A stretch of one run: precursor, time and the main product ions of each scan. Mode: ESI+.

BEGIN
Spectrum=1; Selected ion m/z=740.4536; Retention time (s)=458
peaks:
740.4614(4)
722.4991(4)
443.1810(20)
348.2769(29)
348.2577(5)
347.2791(7)
324.2863(7)
320.2555(100)
END

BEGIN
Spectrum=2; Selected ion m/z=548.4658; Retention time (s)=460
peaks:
531.3993(21)
297.2423(62)
279.2307(30)
251.2312(14)
249.1145(21)
217.2038(13)
183.1395(100)
133.0975(31)
105.0702(34)
67.0560(15)
END

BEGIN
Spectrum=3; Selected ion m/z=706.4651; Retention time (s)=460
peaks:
706.4708(100)
409.2018(12)
391.1703(13)
381.2948(7)
381.2776(17)
346.2759(11)
324.3004(9)
324.2935(9)
259.1689(94)
247.2098(9)
END

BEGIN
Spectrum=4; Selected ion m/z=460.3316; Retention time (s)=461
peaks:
460.3256(21)
425.3031(6)
381.2868(100)
339.2619(5)
339.2416(45)
297.1955(37)
255.1478(22)
235.1562(6)
213.1006(16)
80.0510(5)
END

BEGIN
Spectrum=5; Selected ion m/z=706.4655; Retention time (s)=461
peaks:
706.4703(100)
653.4057(6)
438.2053(8)
383.3536(8)
381.2892(19)
346.2813(6)
324.2859(17)
291.2354(5)
259.1699(57)
203.1110(5)
END

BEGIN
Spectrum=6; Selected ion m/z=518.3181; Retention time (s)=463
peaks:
483.3183(8)
477.3197(55)
439.2174(4)
439.1997(15)
195.0352(100)
134.9771(14)
116.9671(27)
80.0495(8)
END

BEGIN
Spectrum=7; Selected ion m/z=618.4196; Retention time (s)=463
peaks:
618.4197(94)
583.3759(31)
572.3170(20)
322.2559(8)
321.2539(30)
320.2542(100)
291.2291(63)
89.0619(12)
86.0982(8)
73.0292(9)
END

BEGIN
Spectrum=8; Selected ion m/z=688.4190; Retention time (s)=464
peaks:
653.4629(32)
503.2982(29)
484.1762(18)
452.1476(25)
437.1918(100)
391.2286(14)
381.1361(28)
347.2753(17)
346.2724(16)
203.1056(20)
END

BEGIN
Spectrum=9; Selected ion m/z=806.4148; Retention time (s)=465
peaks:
687.3058(31)
585.2506(68)
557.1870(21)
553.2283(14)
483.1999(100)
483.1689(64)
451.1389(44)
322.1111(21)
251.1294(7)
161.0602(11)
END

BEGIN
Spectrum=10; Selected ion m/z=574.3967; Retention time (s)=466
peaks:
557.2888(100)
529.3689(56)
247.2128(19)
209.1181(61)
165.0921(62)
133.0874(21)
121.0686(13)
119.0867(46)
73.0257(16)
45.0379(20)
END

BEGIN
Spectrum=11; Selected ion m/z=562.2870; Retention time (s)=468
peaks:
562.2918(33)
545.2659(100)
545.2429(45)
345.1509(15)
276.2306(9)
201.1099(8)
173.0915(7)
173.0801(53)
155.0674(19)
122.0944(12)
END

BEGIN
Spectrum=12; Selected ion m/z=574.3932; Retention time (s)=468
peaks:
574.3991(100)
373.2841(7)
323.2505(6)
291.2274(12)
272.1156(9)
217.1577(5)
205.0870(18)
133.0808(6)
119.0831(8)
45.0373(2)
END

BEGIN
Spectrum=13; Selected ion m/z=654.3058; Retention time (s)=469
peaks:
346.2777(10)
325.3113(9)
325.2917(74)
325.1475(20)
324.2888(100)
308.2678(21)
307.2628(23)
177.0562(9)
163.0753(27)
121.0665(13)
END

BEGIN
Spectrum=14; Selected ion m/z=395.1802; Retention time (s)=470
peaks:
395.1765(100)
336.1935(2)
186.1289(2)
102.0894(2)
91.0540(2)
81.0706(2)
71.0907(1)
59.0503(1)
END

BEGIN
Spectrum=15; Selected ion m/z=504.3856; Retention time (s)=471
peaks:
469.3592(61)
469.3355(81)
451.3693(80)
451.3483(40)
433.3485(58)
377.3121(100)
123.1138(42)
109.1008(59)
107.0937(39)
81.0720(42)
END

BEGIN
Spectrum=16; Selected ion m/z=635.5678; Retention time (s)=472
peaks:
358.3584(14)
324.2858(100)
307.2595(42)
280.2599(16)
271.2426(16)
163.1520(3)
135.1208(8)
133.0893(8)
81.0704(3)
END

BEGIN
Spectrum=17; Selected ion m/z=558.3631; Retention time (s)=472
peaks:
517.3765(52)
379.2800(100)
287.2497(44)
287.2298(29)
269.2315(84)
259.2372(37)
199.1450(97)
189.1313(31)
161.1314(29)
133.0999(33)
END

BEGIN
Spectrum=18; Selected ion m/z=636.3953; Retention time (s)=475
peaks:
636.4000(41)
619.3994(44)
618.4419(30)
559.4084(35)
556.4457(35)
541.4089(62)
539.4264(100)
324.3002(37)
251.1997(24)
133.0845(33)
END

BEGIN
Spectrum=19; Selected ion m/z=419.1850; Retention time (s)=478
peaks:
404.1466(7)
363.1111(4)
219.1015(33)
213.0917(9)
189.0904(100)
187.0756(14)
174.0648(9)
171.0809(39)
143.0835(10)
128.0622(5)
END

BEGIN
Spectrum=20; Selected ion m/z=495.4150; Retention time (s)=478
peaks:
436.1883(31)
280.2689(100)
266.1708(20)
245.2214(14)
228.2321(45)
216.1607(53)
198.1489(74)
195.0963(8)
180.1330(14)
114.0933(10)
END

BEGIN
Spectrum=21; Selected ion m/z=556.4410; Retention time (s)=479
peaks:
556.4342(81)
539.4141(100)
371.2242(21)
301.2719(19)
257.2506(14)
221.1366(8)
177.1120(18)
133.0857(34)
99.1195(9)
89.0611(46)
END

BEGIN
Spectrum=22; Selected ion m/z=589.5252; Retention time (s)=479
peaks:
373.1877(9)
362.2043(9)
362.1939(9)
316.2082(9)
316.1883(9)
280.2614(100)
263.2364(25)
228.2357(10)
179.1800(13)
133.0989(26)
END

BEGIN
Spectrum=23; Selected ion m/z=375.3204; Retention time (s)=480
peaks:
207.0687(16)
109.1011(42)
81.0690(44)
77.0385(5)
69.0725(27)
57.0739(8)
55.0563(12)
46.0694(100)
END

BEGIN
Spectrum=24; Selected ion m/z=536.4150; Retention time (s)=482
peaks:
501.3786(100)
501.3445(14)
483.3681(22)
483.3530(6)
427.3507(18)
427.3274(6)
409.3271(28)
353.3073(19)
335.2922(7)
281.0556(9)
END

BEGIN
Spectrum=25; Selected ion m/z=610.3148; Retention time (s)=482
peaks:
531.2707(69)
401.0086(35)
397.2019(31)
397.1854(31)
355.0659(86)
284.3358(43)
266.9959(51)
133.0623(42)
119.0866(98)
80.0504(100)
END

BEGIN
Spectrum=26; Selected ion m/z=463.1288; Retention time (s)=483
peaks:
371.0958(6)
355.0688(27)
297.0861(8)
281.0511(100)
266.9987(17)
265.0229(12)
223.0635(50)
207.0318(61)
149.0438(7)
73.0475(6)
END

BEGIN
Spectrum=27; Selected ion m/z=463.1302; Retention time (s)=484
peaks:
371.1020(8)
355.0728(16)
297.0827(12)
281.0516(100)
266.9986(13)
265.0234(13)
223.0641(54)
207.0321(42)
149.0459(10)
73.0477(7)
END

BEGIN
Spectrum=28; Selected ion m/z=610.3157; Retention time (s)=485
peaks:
531.2709(55)
531.2532(17)
411.1740(13)
397.2076(15)
355.0677(38)
281.0542(18)
266.9922(14)
263.1245(28)
119.0846(100)
80.0499(89)
END

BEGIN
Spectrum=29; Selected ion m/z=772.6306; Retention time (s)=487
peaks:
754.5032(3)
501.3764(100)
483.3673(8)
427.3409(16)
409.3296(28)
353.3057(10)
335.2885(4)
END

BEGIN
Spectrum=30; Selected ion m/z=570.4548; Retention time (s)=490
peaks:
570.4470(100)
553.4348(5)
371.2268(96)
327.2033(14)
283.1742(8)
265.1659(4)
177.1112(13)
133.0858(36)
89.0601(34)
45.0363(7)
END

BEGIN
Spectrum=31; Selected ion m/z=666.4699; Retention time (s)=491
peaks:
666.4781(34)
648.6348(30)
631.4081(7)
631.3736(7)
613.4651(6)
413.2216(12)
389.2521(12)
341.2646(100)
336.3349(6)
319.2983(8)
END

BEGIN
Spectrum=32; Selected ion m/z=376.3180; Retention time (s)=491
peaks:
376.3195(100)
276.2063(4)
165.0619(12)
END

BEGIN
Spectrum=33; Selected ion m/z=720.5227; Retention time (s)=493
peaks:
685.4836(100)
667.5958(34)
467.3185(13)
467.2757(13)
441.3959(16)
395.1771(26)
348.2916(10)
343.2449(12)
325.2388(32)
269.2165(11)
END

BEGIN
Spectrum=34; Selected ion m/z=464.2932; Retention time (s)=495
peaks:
181.0896(100)
171.1331(32)
167.0705(43)
165.0972(32)
165.0473(21)
147.0790(80)
133.0645(100)
113.0269(26)
107.0528(34)
81.0726(30)
END

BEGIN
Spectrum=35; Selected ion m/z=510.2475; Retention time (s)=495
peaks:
256.2552(24)
235.1541(23)
220.1195(22)
212.1720(26)
184.0751(100)
163.0751(53)
145.0609(23)
135.1216(24)
119.0917(26)
107.0459(41)
END

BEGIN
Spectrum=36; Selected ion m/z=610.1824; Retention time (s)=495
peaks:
610.1830(24)
592.2667(100)
560.2311(46)
532.2531(30)
532.2319(25)
355.0704(83)
281.0575(18)
280.2787(18)
280.2706(52)
221.0870(31)
END

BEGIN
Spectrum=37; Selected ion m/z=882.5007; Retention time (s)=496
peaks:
882.4888(98)
864.5610(35)
733.3927(32)
629.5016(48)
469.2427(100)
391.1956(32)
355.1790(33)
343.2074(42)
229.1425(51)
173.1545(43)
END

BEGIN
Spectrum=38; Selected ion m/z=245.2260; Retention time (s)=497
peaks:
245.2228(71)
147.1167(57)
121.1006(54)
119.0838(74)
107.0857(59)
105.0684(96)
93.0701(74)
91.0541(100)
81.0693(55)
79.0539(66)
END

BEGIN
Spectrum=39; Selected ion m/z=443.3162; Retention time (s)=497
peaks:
425.2990(100)
261.1437(5)
167.0696(85)
153.0521(5)
149.1337(5)
147.1143(4)
135.0438(5)
133.0993(6)
113.0233(34)
59.0160(4)
END

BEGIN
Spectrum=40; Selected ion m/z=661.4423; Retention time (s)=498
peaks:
382.1950(44)
381.2968(15)
339.2508(7)
336.1819(100)
240.0887(6)
224.0534(29)
212.0617(7)
184.0244(7)
173.1353(7)
170.0119(24)
END

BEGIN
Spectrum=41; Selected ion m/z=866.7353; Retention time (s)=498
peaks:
727.1027(13)
587.9742(28)
587.4882(38)
587.4598(19)
448.3553(22)
447.8558(73)
337.1903(100)
336.1889(18)
263.2366(10)
262.2308(11)
END

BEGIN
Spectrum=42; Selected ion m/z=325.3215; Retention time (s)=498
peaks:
93.0698(13)
91.0541(13)
83.0851(11)
81.0747(21)
81.0694(11)
71.0878(13)
67.0577(3)
55.0571(12)
46.0674(100)
END

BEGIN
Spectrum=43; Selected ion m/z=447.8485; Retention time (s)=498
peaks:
338.1927(25)
337.2128(9)
337.1875(100)
224.1845(10)
184.0281(8)
171.0151(15)
170.0116(31)
149.1266(13)
107.0863(9)
67.0530(10)
END

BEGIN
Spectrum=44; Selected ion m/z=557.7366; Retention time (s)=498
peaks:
280.2620(46)
279.1671(54)
278.2507(100)
263.2400(64)
261.2260(60)
177.1606(37)
149.0220(62)
109.1010(24)
95.0861(22)
83.0832(36)
END

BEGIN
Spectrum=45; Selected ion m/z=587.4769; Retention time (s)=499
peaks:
447.8538(24)
337.1925(100)
336.1839(22)
308.2641(17)
264.2493(31)
261.2216(10)
168.0914(15)
163.1510(8)
96.0933(9)
95.0857(15)
END

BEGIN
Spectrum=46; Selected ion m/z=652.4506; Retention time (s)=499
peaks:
373.1942(32)
373.1732(39)
331.1572(23)
280.2626(100)
263.2368(78)
245.2287(56)
163.0764(51)
147.0814(29)
133.0650(86)
119.0842(19)
END

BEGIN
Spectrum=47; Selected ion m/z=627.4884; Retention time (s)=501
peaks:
627.4904(43)
581.4902(5)
348.2919(16)
348.2781(19)
348.2363(100)
302.2306(55)
302.2240(20)
280.2690(17)
89.0591(3)
END

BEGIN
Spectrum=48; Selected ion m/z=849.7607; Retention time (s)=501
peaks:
570.9999(44)
570.4996(100)
440.3762(6)
439.8752(11)
431.3869(3)
431.3718(15)
430.8715(58)
341.1667(4)
323.1947(5)
291.2473(35)
END

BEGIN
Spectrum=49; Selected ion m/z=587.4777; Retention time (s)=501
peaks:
448.3496(9)
338.1936(17)
337.1907(100)
336.1787(10)
308.2591(15)
308.2157(8)
302.2454(79)
280.2647(11)
263.2457(9)
240.0919(17)
END

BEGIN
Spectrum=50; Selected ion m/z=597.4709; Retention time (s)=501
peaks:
318.2392(15)
318.2213(100)
95.0860(4)
END

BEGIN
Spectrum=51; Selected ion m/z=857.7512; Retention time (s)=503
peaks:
822.5494(10)
579.2818(10)
578.9896(38)
578.4925(96)
577.3940(8)
439.3655(45)
438.8624(95)
353.2605(6)
299.7390(27)
299.2366(100)
END

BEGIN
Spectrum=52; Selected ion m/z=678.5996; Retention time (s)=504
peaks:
661.4460(8)
399.3465(39)
399.3173(9)
399.1796(8)
381.3361(100)
363.3228(89)
345.3188(22)
335.3323(11)
327.3041(22)
121.1013(7)
END

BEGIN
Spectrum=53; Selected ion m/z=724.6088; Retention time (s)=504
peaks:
724.6159(22)
445.3667(11)
445.3383(7)
427.3738(8)
427.3415(100)
409.3466(5)
409.3267(14)
391.3059(8)
353.3054(12)
280.2633(5)
END

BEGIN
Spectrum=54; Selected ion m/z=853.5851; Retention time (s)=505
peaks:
853.5903(14)
574.3497(19)
574.3149(19)
557.2998(17)
555.2892(11)
539.2979(52)
331.2844(75)
314.2729(12)
313.2749(100)
280.2689(13)
END

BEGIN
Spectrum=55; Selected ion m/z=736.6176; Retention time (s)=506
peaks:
457.3065(32)
439.3561(20)
411.3623(17)
411.3454(19)
411.2199(13)
280.2597(100)
263.2350(58)
245.2295(25)
203.1793(18)
191.1800(19)
END

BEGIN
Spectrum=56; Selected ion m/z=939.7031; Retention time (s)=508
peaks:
660.4741(51)
660.4403(42)
659.4175(14)
615.4492(18)
381.2168(25)
381.2000(79)
381.1721(14)
380.1858(100)
335.1721(41)
334.1850(58)
END

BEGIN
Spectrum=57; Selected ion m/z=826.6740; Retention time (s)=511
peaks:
529.4073(100)
511.3975(10)
455.3728(10)
437.3613(6)
381.3319(8)
END

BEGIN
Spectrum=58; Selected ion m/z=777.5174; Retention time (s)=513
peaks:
770.5032(52)
739.9926(96)
498.3544(33)
498.1880(100)
468.3459(40)
468.3315(65)
349.1997(35)
337.2459(48)
189.1226(51)
86.0972(45)
END

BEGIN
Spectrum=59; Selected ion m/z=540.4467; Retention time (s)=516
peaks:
523.4281(6)
523.4126(15)
327.2019(100)
283.1731(9)
269.1269(13)
221.1540(5)
177.1126(15)
133.0853(33)
89.0609(56)
45.0353(6)
END

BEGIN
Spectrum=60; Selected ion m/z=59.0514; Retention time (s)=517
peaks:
44.0266(7)
43.0210(100)
42.0152(14)
END

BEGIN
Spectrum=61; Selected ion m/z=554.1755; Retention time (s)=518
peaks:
519.1420(3)
371.1008(73)
355.0709(100)
341.0162(4)
297.0792(5)
281.0521(39)
267.0005(51)
223.0639(38)
207.0335(24)
73.0482(12)
END

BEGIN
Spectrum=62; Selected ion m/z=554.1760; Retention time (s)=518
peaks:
371.1017(67)
355.0697(100)
341.0163(6)
297.0854(4)
281.0510(40)
266.9991(45)
265.0227(4)
223.0626(40)
207.0320(20)
73.0477(13)
END

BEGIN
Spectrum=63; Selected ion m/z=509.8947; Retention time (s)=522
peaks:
475.1966(5)
325.1458(4)
256.2616(100)
193.0895(5)
163.0769(12)
159.0805(5)
145.0653(11)
133.0648(9)
119.0508(6)
107.0482(18)
END

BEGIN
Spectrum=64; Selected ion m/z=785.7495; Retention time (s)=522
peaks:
530.9917(33)
530.4907(68)
411.8630(5)
403.3652(42)
402.8618(100)
278.2509(4)
275.7407(10)
275.2343(48)
END

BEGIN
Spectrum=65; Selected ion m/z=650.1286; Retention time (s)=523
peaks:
522.9979(52)
522.5012(95)
403.8831(35)
395.3817(29)
395.3700(18)
395.2965(15)
395.1771(84)
394.8727(100)
267.7600(12)
267.2463(23)
END

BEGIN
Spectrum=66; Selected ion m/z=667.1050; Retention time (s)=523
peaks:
585.4698(18)
568.4423(19)
567.4371(78)
539.9795(39)
539.4769(77)
420.8465(25)
412.3534(35)
411.8484(100)
257.2617(16)
256.2614(91)
END

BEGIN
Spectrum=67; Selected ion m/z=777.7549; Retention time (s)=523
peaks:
523.0020(46)
522.4992(100)
522.4211(4)
404.3824(4)
403.8791(16)
395.3765(16)
394.8765(58)
267.7554(5)
END

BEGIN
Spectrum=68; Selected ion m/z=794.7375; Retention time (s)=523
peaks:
567.4349(39)
539.9802(37)
539.4757(100)
412.3501(12)
411.8508(41)
411.3549(9)
283.2833(7)
278.2462(23)
257.2683(13)
256.2626(60)
END

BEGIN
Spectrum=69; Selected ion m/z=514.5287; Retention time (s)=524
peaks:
259.2726(38)
258.2696(100)
257.2671(96)
256.2627(85)
102.0920(4)
88.0775(6)
END

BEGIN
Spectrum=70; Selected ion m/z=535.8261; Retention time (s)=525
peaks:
415.0324(9)
282.2837(19)
281.0446(11)
280.2567(23)
265.2501(15)
256.2656(100)
246.2224(11)
97.1032(4)
81.0724(4)
END

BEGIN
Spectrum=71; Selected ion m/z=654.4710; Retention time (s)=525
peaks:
654.4644(25)
373.1988(41)
304.2585(54)
282.2773(100)
181.0831(20)
163.0764(45)
147.0798(32)
145.0645(17)
133.0647(55)
107.0487(16)
END

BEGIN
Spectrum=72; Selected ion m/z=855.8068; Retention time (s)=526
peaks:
575.0362(31)
575.0140(9)
574.5353(100)
443.4072(7)
434.3989(21)
433.8966(43)
293.2646(11)
258.2674(8)
257.2706(9)
256.2617(9)
END

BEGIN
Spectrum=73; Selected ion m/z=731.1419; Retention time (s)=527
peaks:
450.3505(60)
449.8708(100)
449.3514(90)
336.1896(35)
309.2334(66)
308.7476(8)
135.1153(5)
81.0696(17)
END

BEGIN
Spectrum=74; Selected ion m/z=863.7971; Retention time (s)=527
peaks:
583.0308(21)
583.0099(11)
582.5238(75)
563.5463(10)
442.3860(26)
441.8861(100)
301.7540(22)
301.2524(88)
282.2827(37)
265.2485(12)
END

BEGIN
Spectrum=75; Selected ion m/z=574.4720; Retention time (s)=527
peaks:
574.4641(29)
556.4831(6)
556.4537(34)
538.4434(9)
538.4280(6)
433.8997(16)
302.2681(7)
293.7662(7)
293.2592(17)
256.2638(100)
END

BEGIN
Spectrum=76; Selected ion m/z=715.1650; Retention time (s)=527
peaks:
575.0186(44)
574.5329(100)
442.9059(17)
434.3951(33)
433.8997(93)
302.2635(34)
293.7759(18)
293.2655(27)
293.2568(40)
147.0810(16)
END

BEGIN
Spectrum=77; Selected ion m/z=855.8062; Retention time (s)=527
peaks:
575.5414(10)
575.0333(89)
574.5344(100)
574.4738(5)
434.4013(24)
433.8966(65)
395.3860(5)
302.7646(4)
293.7688(7)
293.2603(43)
END

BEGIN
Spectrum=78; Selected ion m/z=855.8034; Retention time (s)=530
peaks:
575.0332(64)
574.5322(100)
442.9005(16)
434.4009(26)
433.8982(62)
302.2716(5)
293.2639(16)
END

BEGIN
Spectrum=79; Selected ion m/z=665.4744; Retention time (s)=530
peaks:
665.4712(34)
647.6776(24)
647.6410(68)
647.4559(14)
619.4414(13)
384.2002(22)
383.4003(18)
381.3727(16)
338.2003(100)
184.0261(32)
END

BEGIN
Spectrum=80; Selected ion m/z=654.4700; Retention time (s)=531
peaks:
580.2474(29)
282.2786(100)
249.1543(13)
247.2435(22)
181.0838(22)
173.0834(11)
147.0793(13)
133.0633(27)
107.0476(13)
95.0845(11)
END

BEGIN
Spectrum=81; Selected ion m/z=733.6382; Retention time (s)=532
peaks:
699.6297(57)
663.5870(31)
593.0016(59)
452.3752(100)
452.3300(31)
401.3542(29)
397.3686(29)
339.1998(51)
304.2593(34)
280.2559(38)
END

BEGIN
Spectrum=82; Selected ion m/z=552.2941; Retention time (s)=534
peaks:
475.2225(15)
343.1505(17)
283.2854(29)
282.2824(53)
271.2817(74)
270.2788(100)
223.1350(24)
163.0729(36)
145.0654(31)
107.0497(23)
END

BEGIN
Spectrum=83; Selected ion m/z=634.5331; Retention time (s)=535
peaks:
599.4066(4)
581.4982(3)
353.2669(100)
353.1487(4)
335.2939(13)
304.2623(25)
282.2724(3)
227.1260(7)
END

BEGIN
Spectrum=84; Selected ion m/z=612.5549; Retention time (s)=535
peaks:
331.2802(11)
330.2829(9)
313.2789(8)
282.2790(100)
265.2523(14)
247.2433(9)
135.1182(4)
133.0638(3)
97.1004(4)
83.0868(4)
END

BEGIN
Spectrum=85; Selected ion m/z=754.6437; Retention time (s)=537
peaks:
736.4928(4)
473.3586(7)
473.2878(12)
455.3699(100)
437.3762(17)
437.3541(7)
417.2383(3)
381.3340(9)
363.3402(4)
282.2752(12)
END

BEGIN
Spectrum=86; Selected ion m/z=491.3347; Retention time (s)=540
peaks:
474.3091(83)
456.4002(19)
456.3713(100)
455.3818(7)
438.3624(50)
418.2469(53)
382.3348(13)
362.1861(96)
306.1318(28)
250.0642(27)
END

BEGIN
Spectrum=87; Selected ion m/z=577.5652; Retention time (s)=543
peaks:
415.3574(9)
397.3454(100)
308.2954(7)
296.2956(27)
291.2686(13)
282.2796(63)
279.2729(8)
270.2776(27)
265.2540(9)
247.2422(6)
END

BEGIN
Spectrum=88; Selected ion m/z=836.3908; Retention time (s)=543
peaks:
836.3895(100)
787.3368(77)
769.3279(41)
559.2020(66)
557.2075(3)
497.3243(3)
447.1136(8)
335.2204(4)
293.0157(7)
193.1227(5)
END

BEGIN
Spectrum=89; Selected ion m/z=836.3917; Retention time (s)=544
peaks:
836.3909(100)
787.3399(75)
769.3305(41)
751.3051(4)
559.2021(64)
558.2064(6)
447.1154(10)
335.2222(5)
293.0140(8)
193.1224(4)
END

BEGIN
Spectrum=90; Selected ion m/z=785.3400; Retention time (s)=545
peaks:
785.3432(71)
767.3470(14)
767.3227(30)
557.2043(100)
445.1170(9)
384.3218(9)
335.2213(16)
291.0183(18)
287.1968(10)
193.1205(11)
END

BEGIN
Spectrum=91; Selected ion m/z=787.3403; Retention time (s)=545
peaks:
769.3708(13)
769.3545(27)
769.3243(38)
565.3849(16)
559.2039(100)
497.3237(12)
447.1180(15)
319.2288(15)
293.0178(17)
204.9597(14)
END

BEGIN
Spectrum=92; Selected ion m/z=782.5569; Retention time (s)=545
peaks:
747.5275(80)
729.5689(100)
729.4915(40)
159.1244(9)
END

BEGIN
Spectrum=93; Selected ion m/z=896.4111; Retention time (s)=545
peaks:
878.6270(14)
861.6066(19)
861.5361(10)
843.5575(14)
785.3718(14)
785.3536(14)
785.3302(100)
767.3570(31)
749.3179(18)
557.2101(50)
END

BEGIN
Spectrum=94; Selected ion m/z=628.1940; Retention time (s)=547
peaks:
445.1195(12)
429.0867(14)
371.1022(67)
355.0723(100)
341.0191(18)
281.0523(27)
267.0004(31)
223.0642(26)
207.0330(10)
73.0485(10)
END

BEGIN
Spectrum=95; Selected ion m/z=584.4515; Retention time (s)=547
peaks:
567.4378(45)
566.4737(51)
549.4161(100)
475.3492(41)
412.3318(19)
267.1571(23)
149.0976(12)
133.1002(44)
133.0656(27)
81.0739(32)
END

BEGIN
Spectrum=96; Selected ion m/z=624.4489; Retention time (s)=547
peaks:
624.4571(50)
606.5439(17)
589.4318(37)
589.4073(79)
571.3947(5)
282.2849(12)
259.1721(5)
177.0536(100)
145.0250(13)
80.0533(5)
END

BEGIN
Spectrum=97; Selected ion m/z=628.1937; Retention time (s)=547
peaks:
445.1175(10)
429.0911(14)
371.0998(71)
355.0693(100)
341.0153(17)
281.0511(27)
266.9990(33)
223.0638(27)
207.0336(9)
73.0476(9)
END

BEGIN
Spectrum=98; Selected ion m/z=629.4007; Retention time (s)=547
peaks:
629.4066(100)
372.0998(65)
371.0999(37)
357.0639(17)
356.0695(82)
355.0696(54)
281.0502(23)
268.0031(23)
266.9993(29)
223.0645(23)
END

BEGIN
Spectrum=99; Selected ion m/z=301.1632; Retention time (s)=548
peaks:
69.0689(62)
45.0347(100)
END

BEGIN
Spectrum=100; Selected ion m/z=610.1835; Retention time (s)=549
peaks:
610.1886(68)
355.0840(25)
355.0659(100)
331.2673(26)
281.2686(28)
279.2420(24)
266.9961(38)
177.0534(25)
109.0994(24)
81.0687(37)
END

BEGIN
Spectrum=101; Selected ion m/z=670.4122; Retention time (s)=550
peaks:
652.3874(61)
635.4495(22)
620.3655(58)
608.4094(16)
576.3759(18)
312.1751(13)
290.1530(100)
288.1747(67)
258.1286(31)
234.1269(16)
END

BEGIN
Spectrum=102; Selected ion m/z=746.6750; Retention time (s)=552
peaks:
746.6717(9)
739.5752(3)
701.6160(44)
683.6068(20)
665.5945(100)
401.3520(33)
384.3257(36)
355.2941(3)
END

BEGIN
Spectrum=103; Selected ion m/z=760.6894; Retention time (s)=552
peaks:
760.6891(8)
701.6220(39)
683.6052(12)
665.5952(100)
401.3526(34)
384.3275(35)
END

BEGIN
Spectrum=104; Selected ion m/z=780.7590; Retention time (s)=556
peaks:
763.5804(5)
762.5726(4)
745.5706(9)
723.5855(6)
681.6459(94)
663.6271(28)
646.6361(3)
645.6252(100)
381.3804(20)
364.3522(9)
END

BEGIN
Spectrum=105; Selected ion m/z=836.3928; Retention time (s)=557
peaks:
836.3903(85)
787.3860(11)
787.3380(100)
783.5809(8)
769.3637(14)
769.3222(83)
725.6093(55)
725.3631(10)
559.2023(61)
541.1942(10)
END

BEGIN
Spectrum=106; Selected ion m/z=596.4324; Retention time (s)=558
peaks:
313.3237(5)
312.3181(17)
311.3137(7)
310.3087(14)
295.2907(3)
293.2882(4)
287.3062(8)
286.3018(34)
285.2993(44)
284.2955(100)
END

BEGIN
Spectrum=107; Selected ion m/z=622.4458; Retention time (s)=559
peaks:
622.4490(5)
313.3192(32)
312.3161(100)
311.3136(54)
310.3192(5)
295.2890(14)
294.2868(15)
293.2850(9)
276.2748(9)
275.2735(6)
END

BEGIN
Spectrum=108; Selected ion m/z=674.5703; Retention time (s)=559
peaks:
561.4039(6)
391.2833(78)
311.3216(7)
279.1577(18)
261.1502(12)
167.0348(33)
149.0236(100)
133.1042(7)
113.1333(15)
71.0880(11)
END

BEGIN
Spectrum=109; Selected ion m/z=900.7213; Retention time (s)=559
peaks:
619.6197(12)
591.5817(12)
591.4269(67)
572.4449(12)
572.4290(14)
411.3615(100)
333.3000(37)
332.2937(34)
310.3123(48)
282.2783(18)
END

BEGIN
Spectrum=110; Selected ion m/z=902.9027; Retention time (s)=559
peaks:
619.6119(30)
593.5975(32)
310.3106(100)
293.2839(9)
284.2945(29)
275.2755(4)
END

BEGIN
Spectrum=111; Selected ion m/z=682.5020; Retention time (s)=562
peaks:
665.5179(3)
664.6395(27)
646.6310(100)
382.3877(25)
381.3834(9)
365.3609(7)
364.3557(6)
310.3071(5)
100.1130(4)
END

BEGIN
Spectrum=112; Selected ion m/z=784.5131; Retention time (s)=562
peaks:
784.5231(50)
731.5494(19)
722.4950(12)
475.3777(21)
456.4053(13)
449.3226(11)
310.3084(100)
293.2794(20)
275.2728(24)
149.1312(14)
END

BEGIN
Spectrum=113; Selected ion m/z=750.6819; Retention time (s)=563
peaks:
733.5305(4)
732.5649(4)
715.5006(4)
715.4551(7)
441.3715(100)
441.3299(4)
423.3765(8)
403.3232(4)
386.3413(9)
310.3065(14)
END

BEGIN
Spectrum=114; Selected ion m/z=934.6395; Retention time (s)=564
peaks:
934.6384(100)
749.4248(45)
731.4159(13)
693.3580(31)
675.3567(14)
637.3007(18)
581.2398(16)
527.3014(27)
471.2386(13)
415.1742(15)
END

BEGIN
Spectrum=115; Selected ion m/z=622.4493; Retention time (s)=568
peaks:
587.4208(9)
331.2262(12)
313.3237(15)
312.3232(11)
312.3097(14)
311.3122(30)
310.3098(100)
294.2946(8)
293.2877(14)
275.2687(10)
END

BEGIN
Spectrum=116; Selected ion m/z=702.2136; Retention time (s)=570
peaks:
684.6077(18)
666.5970(100)
665.5943(9)
402.3549(22)
401.3507(18)
385.3286(28)
384.3248(22)
371.1013(8)
355.0692(12)
341.0172(7)
END

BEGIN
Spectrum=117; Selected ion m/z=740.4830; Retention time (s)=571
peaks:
722.6171(16)
722.5450(4)
705.5966(13)
705.5328(7)
681.6542(38)
663.6473(17)
663.6190(7)
645.6319(81)
431.1765(100)
381.3834(16)
END

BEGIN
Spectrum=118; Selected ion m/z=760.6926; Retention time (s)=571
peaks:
701.6173(38)
683.6014(17)
666.6010(3)
665.5953(100)
401.3489(32)
384.3240(43)
367.3023(4)
355.2982(4)
END

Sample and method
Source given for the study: unidentified soil organisms
Mass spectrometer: TripleTOF 5600
This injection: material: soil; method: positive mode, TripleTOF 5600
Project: Nitrogen deposition soil samples
